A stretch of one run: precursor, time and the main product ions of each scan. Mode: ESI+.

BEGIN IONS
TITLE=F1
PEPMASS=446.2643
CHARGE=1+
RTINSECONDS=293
69.0704 7
92.0217 24
149.0234 38
165.0911 27
170.0421 88
378.2610 74
392.2769 23
410.2873 353
411.2894 36
446.2639 999
END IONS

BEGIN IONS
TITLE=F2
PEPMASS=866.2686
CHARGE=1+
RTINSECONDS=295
70.0222 46
92.0208 55
104.1074 38
498.1502 119
499.1561 29
557.1643 165
571.1772 152
630.1920 999
631.1935 160
END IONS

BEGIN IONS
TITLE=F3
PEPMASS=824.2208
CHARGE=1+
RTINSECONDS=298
70.0222 42
498.1495 144
499.1543 28
557.1636 204
558.1664 26
571.1790 158
572.1842 25
629.1920 22
630.1921 999
631.1945 137
824.2197 35
END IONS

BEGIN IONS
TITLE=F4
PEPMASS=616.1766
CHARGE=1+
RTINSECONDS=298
86.0970 20
104.1074 126
105.1106 22
146.9816 22
270.7115 16
487.2747 13
488.2795 41
498.1506 306
499.1536 26
547.3558 70
548.3577 14
557.1627 438
558.1677 39
616.1762 999
END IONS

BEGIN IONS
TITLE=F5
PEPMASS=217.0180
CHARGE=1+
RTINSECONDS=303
74.0971 67
92.0209 79
98.0972 157
111.0440 52
128.1070 61
130.0321 201
155.0697 75
156.1381 198
217.0179 999
END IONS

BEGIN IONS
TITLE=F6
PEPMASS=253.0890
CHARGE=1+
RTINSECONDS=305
59.0612 999
92.0217 87
108.9268 305
116.9682 427
126.9373 53
132.9627 73
150.9553 36
168.9839 188
193.0023 26
195.0360 446
END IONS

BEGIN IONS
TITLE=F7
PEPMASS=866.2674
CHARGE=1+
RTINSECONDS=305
70.0217 25
92.0238 22
104.1071 24
184.0734 38
491.9361 20
498.1506 159
557.1613 254
571.1778 130
630.0849 22
630.1915 999
631.1965 161
866.2659 65
END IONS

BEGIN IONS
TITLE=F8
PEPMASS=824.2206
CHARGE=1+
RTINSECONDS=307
70.0222 43
498.1499 140
499.1541 35
557.1633 197
558.1688 30
571.1789 159
572.1829 30
630.1920 999
631.1956 152
824.2202 39
END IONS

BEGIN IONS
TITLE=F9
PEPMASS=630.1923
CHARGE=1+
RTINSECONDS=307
70.0181 13
70.0223 44
92.0195 36
104.1072 17
331.1029 131
332.1074 34
343.1022 42
498.1500 352
499.1559 70
557.1628 274
558.1680 36
571.1790 223
572.1826 38
630.1912 999
END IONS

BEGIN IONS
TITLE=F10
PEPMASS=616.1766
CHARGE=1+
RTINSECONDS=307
61.9075 18
92.0225 70
98.9396 12
104.1069 17
298.3475 72
299.3534 12
488.2849 20
497.1451 13
498.1500 302
499.1558 25
547.3593 20
557.1634 466
558.1683 56
616.1762 999
END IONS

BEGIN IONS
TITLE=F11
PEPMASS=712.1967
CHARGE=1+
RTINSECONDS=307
116.9684 24
146.9819 24
184.0736 26
195.0358 35
298.3468 99
498.1494 231
571.1788 386
572.1794 45
636.0288 23
644.2075 999
645.2070 104
651.9824 25
667.1896 32
712.1949 330
END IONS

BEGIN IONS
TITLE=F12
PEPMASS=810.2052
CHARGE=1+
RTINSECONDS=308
92.0206 26
498.1504 112
557.1629 418
558.1669 75
616.1763 999
617.1795 147
810.2070 52
END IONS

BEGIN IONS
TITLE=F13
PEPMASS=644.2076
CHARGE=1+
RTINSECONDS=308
92.0232 25
483.1275 15
497.1405 32
498.1496 355
499.1554 98
513.1760 19
557.1629 25
571.1789 475
572.1820 85
644.2078 999
END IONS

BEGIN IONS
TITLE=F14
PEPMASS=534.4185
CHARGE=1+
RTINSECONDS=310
116.9681 999
134.9784 113
142.0862 20
152.9889 50
195.0360 945
196.0397 30
237.0826 989
238.0855 35
298.3466 445
299.3501 45
END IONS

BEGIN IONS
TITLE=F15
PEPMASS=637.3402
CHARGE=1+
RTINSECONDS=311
57.0706 127
147.1165 124
161.0955 45
165.0310 999
173.0359 94
184.0733 237
239.0829 49
241.0618 217
297.1246 246
337.0243 48
353.1875 674
525.2159 53
581.2840 249
637.3408 867
END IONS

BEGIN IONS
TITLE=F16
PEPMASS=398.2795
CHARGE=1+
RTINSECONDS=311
55.0549 47
73.0652 47
92.0227 94
115.0756 153
348.2886 34
362.3022 999
363.3049 77
398.2804 347
END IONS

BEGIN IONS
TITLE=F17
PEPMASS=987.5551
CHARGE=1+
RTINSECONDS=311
92.0225 28
298.3462 50
498.1494 93
499.1563 22
571.1787 311
572.1839 51
598.1628 25
599.1683 25
644.2075 999
645.2103 145
792.1945 22
793.1954 35
END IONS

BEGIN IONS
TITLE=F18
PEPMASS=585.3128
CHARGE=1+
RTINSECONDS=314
59.0499 30
73.0290 30
116.9681 682
134.9786 24
152.9893 24
195.0360 999
196.0394 30
271.1440 26
299.1386 422
300.1418 29
END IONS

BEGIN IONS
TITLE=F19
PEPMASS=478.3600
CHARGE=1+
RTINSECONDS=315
116.9681 589
134.9786 26
195.0359 999
196.0399 31
284.3307 208
285.3329 23
END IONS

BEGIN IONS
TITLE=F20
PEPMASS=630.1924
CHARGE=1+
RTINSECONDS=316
70.0181 14
70.0222 48
73.0292 12
92.0204 55
116.9677 26
195.0362 17
484.1379 28
498.1501 334
499.1525 65
557.1636 289
558.1638 35
571.1789 231
572.1818 41
630.1919 999
END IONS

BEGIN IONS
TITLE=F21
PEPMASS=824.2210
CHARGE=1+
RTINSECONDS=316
70.0222 44
498.1492 158
499.1543 36
557.1636 222
558.1621 31
571.1788 182
572.1818 24
630.1918 999
631.1946 143
824.2167 40
END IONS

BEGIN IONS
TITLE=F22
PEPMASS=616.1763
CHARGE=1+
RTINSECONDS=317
61.9073 18
92.0188 13
92.0236 20
99.9895 13
116.9677 20
151.1697 12
195.0362 16
312.8153 13
498.1496 269
499.1537 15
557.1635 484
558.1650 62
616.1760 999
END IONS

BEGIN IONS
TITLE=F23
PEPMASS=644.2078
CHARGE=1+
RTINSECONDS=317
116.9681 10
195.0362 20
483.1268 9
484.1299 11
497.1442 33
498.1493 361
499.1537 103
513.1754 20
571.1785 443
572.1821 77
644.2073 999
END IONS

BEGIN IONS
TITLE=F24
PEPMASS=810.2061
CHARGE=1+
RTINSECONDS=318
92.0222 27
184.0739 25
498.1497 120
557.1635 418
558.1676 54
616.1758 999
617.1791 148
810.2059 63
END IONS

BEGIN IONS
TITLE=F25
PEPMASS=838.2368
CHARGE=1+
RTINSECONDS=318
92.0219 39
184.0729 40
498.1492 176
499.1527 61
571.1784 426
572.1789 62
644.2067 999
645.2097 196
END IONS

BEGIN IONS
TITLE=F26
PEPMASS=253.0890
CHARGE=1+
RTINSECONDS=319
59.0612 999
92.0207 62
108.9268 311
116.9682 517
126.9372 46
132.9628 70
150.9553 39
168.9838 217
193.0030 34
195.0361 450
END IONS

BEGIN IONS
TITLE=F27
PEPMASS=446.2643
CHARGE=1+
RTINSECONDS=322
57.0706 36
59.0611 47
60.0816 200
71.0861 41
85.1018 43
149.0232 214
167.0336 24
170.0423 52
378.2609 33
410.2870 999
411.2899 95
446.2638 942
END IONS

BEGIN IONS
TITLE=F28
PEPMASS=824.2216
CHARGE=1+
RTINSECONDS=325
70.0221 44
184.0732 72
498.1486 155
499.1554 32
557.1638 187
558.1669 29
571.1777 178
572.1808 28
630.1918 999
631.1951 190
824.2194 38
END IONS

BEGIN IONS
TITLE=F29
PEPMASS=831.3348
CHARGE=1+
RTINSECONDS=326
86.0969 52
92.0213 35
116.9682 667
124.9999 31
184.0734 270
195.0360 999
521.1392 31
END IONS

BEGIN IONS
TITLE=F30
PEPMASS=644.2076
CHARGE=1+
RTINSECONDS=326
73.0289 15
89.0605 14
92.0217 21
116.9682 50
195.0356 74
396.9474 15
466.0609 13
483.1289 22
497.1422 12
498.1504 347
499.1554 86
571.1790 475
572.1819 51
644.2075 999
END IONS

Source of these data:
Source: Homo sapiens
Instrument: Q-Exactive MS
Study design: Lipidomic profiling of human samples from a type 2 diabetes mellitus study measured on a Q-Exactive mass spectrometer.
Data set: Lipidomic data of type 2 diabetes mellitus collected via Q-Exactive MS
